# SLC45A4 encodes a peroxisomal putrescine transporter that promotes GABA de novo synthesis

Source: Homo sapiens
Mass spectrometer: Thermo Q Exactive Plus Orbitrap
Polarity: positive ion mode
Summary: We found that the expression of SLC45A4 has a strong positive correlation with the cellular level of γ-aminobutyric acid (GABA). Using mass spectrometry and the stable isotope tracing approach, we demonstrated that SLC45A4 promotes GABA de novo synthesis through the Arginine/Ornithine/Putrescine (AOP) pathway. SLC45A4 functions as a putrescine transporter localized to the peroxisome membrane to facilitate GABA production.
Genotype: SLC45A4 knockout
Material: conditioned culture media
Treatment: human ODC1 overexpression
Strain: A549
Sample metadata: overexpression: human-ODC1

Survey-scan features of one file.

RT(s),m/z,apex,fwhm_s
1182,158.056,6.8e4,121
1183,302.090,5.3e4,147
1184,550.629,9.1e4,49
1187,232.066,4.9e4,139
1188,252.181,3.9e4,171
1189,205.143,3.9e4,5
1190,390.046,3.9e4,55
1195,103.132,9.3e4,81
1195,217.107,9.2e4,5
1195,250.058,6.5e4,135
1199,217.106,8.8e4,4
1200,178.134,1.8e5,40
1202,129.077,1.3e5,77
1202,217.106,8.8e4,3
1202,474.291,3.8e4,123
1208,116.144,2.0e5,80
1210,149.084,4.0e4,80
1220,113.054,3.8e4,98
1223,143.118,8.3e4,120
1224,400.254,3.9e4,76
1229,180.138,4.6e4,162
1231,102.067,1.8e5,54
1231,89.116,1.3e5,56
1239,158.154,1.8e5,131
1240,89.054,5.9e4,29
1255,181.015,4.2e4,18
1274,93.022,3.9e4,21
1275,252.171,7.6e4,34
1276,116.090,9.2e4,57
1281,216.979,3.9e4,224
1283,119.126,4.7e4,37
1283,721.507,4.4e4,56
1289,368.254,3.8e4,95
1292,179.035,4.6e4,14
1294,253.176,1.3e5,34
1294,254.136,1.1e5,26
1294,236.125,1.1e5,41
1295,255.120,1.1e5,28
1296,117.114,2.1e5,21
1296,227.187,1.1e5,32
1297,153.090,1.5e5,23
1299,180.109,9.6e4,19
1299,155.087,4.8e4,22
1301,177.143,3.9e4,29
1318,578.906,1.5e5,2
1318,537.879,1.7e5,2
1318,552.910,9.1e4,1
